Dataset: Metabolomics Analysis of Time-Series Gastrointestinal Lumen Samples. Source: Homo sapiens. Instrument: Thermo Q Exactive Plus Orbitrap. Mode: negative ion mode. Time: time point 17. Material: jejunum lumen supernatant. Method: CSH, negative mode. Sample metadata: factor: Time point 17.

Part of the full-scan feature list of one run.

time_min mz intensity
3.09 155.9453 2.4e5
3.09 284.9894 1.0e5
3.10 469.2638 3.4e5
3.10 156.9418 2.5e5
3.10 292.9450 1.7e5
3.10 394.2616 1.6e5
3.11 374.8934 1.8e5
3.11 214.0645 1.7e5
3.11 116.9708 1.6e5
3.11 175.9516 1.1e5
3.11 297.9964 1.1e5
3.11 461.2477 3.7e5
3.11 292.8904 3.0e5
3.11 923.5036 1.7e5
3.11 218.0052 1.2e5
3.11 215.0811 9.4e4
3.11 121.0278 8.0e4
3.12 286.9107 6.5e5
3.12 210.9302 5.8e5
3.12 146.0232 8.7e4
3.13 445.2198 4.1e5
3.13 215.0033 3.8e5
3.13 173.9560 3.6e5
3.13 232.9780 3.1e5
3.13 364.8882 1.0e5
3.14 409.2436 2.0e5
3.14 227.2005 1.7e5
3.14 262.0199 1.5e5
3.14 268.9004 1.3e5
3.14 116.9269 1.3e5
3.14 226.0895 1.2e5
3.14 234.9195 3.2e5
3.14 137.0257 3.0e5
3.14 233.9228 2.0e5
3.14 429.3208 2.0e5
3.14 447.2170 1.7e5
3.14 758.5025 1.5e5
3.14 142.9773 1.0e5
3.14 493.3353 9.0e4
3.15 441.2489 8.7e5
3.15 417.2037 6.9e5
3.15 288.9075 3.3e5
3.15 333.2791 1.4e5
3.15 209.9332 1.4e5
3.16 381.2272 6.0e5
3.16 470.2667 1.1e5
3.16 439.2820 2.9e5
3.16 382.9140 1.1e5
3.16 383.1734 9.8e4
3.17 449.3109 5.7e5
3.17 487.3064 5.2e5
3.17 378.2746 5.0e5
3.17 171.1375 1.7e5
3.17 445.3521 1.4e5
3.17 156.9958 1.3e5
3.18 293.1749 8.5e5
3.18 443.2996 7.9e5
3.18 212.0890 7.6e5
3.18 212.0549 5.0e5
3.18 419.3185 2.9e5
3.19 341.2218 6.4e5
3.19 370.2425 6.2e5
3.19 500.3263 4.7e5
3.20 347.2758 4.9e5
3.20 343.2839 2.9e5
3.21 665.5014 8.4e5
3.21 459.2234 4.1e5
3.21 502.3257 3.0e5
3.22 687.5764 8.7e5
3.24 282.2508 3.2e5
3.24 137.0258 2.9e5
3.25 211.2249 1.9e5
3.25 784.5165 4.7e5
3.25 212.0924 3.2e5
3.25 256.2351 2.9e5
3.25 212.9268 2.1e5
3.26 760.5174 6.5e5
3.26 135.0341 2.6e5
3.26 298.1288 1.4e5
3.28 469.2640 3.8e5
3.28 137.0258 2.3e5
3.28 148.1115 1.4e5
3.28 409.2430 1.7e5
3.29 173.9560 3.4e5
3.29 389.2892 1.2e5
3.30 734.5343 6.5e5
3.30 405.2661 6.4e5
3.30 483.2436 2.3e5
3.30 483.3259 2.0e5
3.30 394.2616 1.9e5
3.30 641.5523 1.7e5
3.30 220.0189 1.5e5
3.30 473.2843 1.3e5
3.30 213.0175 1.2e5
3.30 710.5346 2.9e5
3.30 419.2921 1.9e5
3.30 712.5491 1.8e5
3.30 492.3602 1.2e5
3.30 287.9103 1.0e5
3.30 284.9892 8.0e4
3.31 443.3361 2.5e5
3.31 404.3082 2.0e5
3.31 213.1356 1.5e5
3.31 157.0853 1.2e5
3.31 116.0238 1.0e5
3.33 760.5173 7.4e5
3.33 254.9599 2.6e5
3.33 332.2694 1.8e5
3.35 434.8595 8.5e4
3.36 210.9303 5.2e5
3.36 465.3238 1.1e5
3.36 212.0506 2.0e5
3.36 212.9282 2.0e5
3.36 197.0472 1.3e5
3.36 313.0776 1.3e5
3.36 116.9269 1.2e5
3.36 118.9679 9.2e4
3.37 447.2170 1.6e5
3.37 288.9076 3.4e5
3.37 374.8932 1.5e5
3.37 213.1319 1.4e5
3.37 293.8900 9.2e4
3.37 364.8879 8.3e4
3.38 760.5167 2.6e5
3.38 137.0258 2.4e5
3.38 171.1375 1.5e5
3.38 236.9701 1.2e5
3.38 370.8673 1.2e5
3.38 441.2792 1.0e5
3.40 445.2199 3.9e5
3.40 137.0258 2.5e5
3.40 268.9004 1.4e5
3.40 269.2478 1.1e5
3.41 334.1053 8.8e4
3.43 383.3511 1.2e5
3.43 264.0153 9.6e4
3.43 209.0032 9.1e4
3.43 496.8883 8.3e4
3.43 142.9773 1.1e5
3.44 148.1116 1.4e5
3.44 470.2666 1.1e5
3.45 212.9262 2.8e5
3.45 211.2257 2.2e5
3.45 209.9332 1.1e5
3.46 176.9478 3.6e5
3.46 393.2950 2.3e5
3.46 736.5171 2.2e5
3.46 407.2813 1.7e5
3.47 213.0222 1.4e5
3.48 137.0259 2.5e5
3.48 156.9957 1.2e5
3.48 379.2814 6.0e5
3.48 335.2943 5.5e5
3.48 393.2664 4.0e5
3.48 395.2615 3.6e5
3.48 365.2656 2.2e5
3.48 355.2369 1.4e5
3.48 471.2431 1.1e5
3.48 121.0278 1.1e5
3.48 344.1339 1.0e5
3.49 449.3108 3.7e5
3.49 492.3604 1.6e5
3.49 291.0066 1.5e5
3.49 358.9448 1.4e5
3.49 507.3732 1.4e5
3.49 300.9111 1.1e5
3.49 269.0876 1.0e5
3.51 419.3182 2.7e5
3.51 114.9347 1.2e5
3.52 135.0342 2.1e5
3.52 686.5354 1.9e5
3.53 736.5181 3.7e5
3.53 199.1692 1.5e5
3.53 297.1517 1.0e5
3.53 299.9932 8.4e4
3.55 212.1332 8.4e5
3.55 212.1265 6.2e5
3.55 694.4647 4.7e5
3.55 268.9004 1.2e5
3.55 336.9632 1.2e5
3.55 358.3105 1.1e5
3.56 431.3362 6.2e5
3.56 137.0258 1.7e5
3.57 768.5225 5.4e5
3.57 233.9229 2.1e5
3.57 407.2919 2.0e5
3.57 227.2005 1.8e5
3.57 394.2614 1.5e5
3.58 143.1061 2.2e5
3.58 393.2828 2.1e5
3.58 397.3307 1.9e5
3.58 213.0143 1.1e5
3.58 312.8969 7.8e4
3.58 738.5060 7.4e5
3.58 446.2223 1.2e5
3.59 137.0258 1.7e5
3.59 297.9964 1.4e5
3.61 116.9708 2.0e5
3.61 692.4910 1.4e5
3.61 686.5348 4.2e5
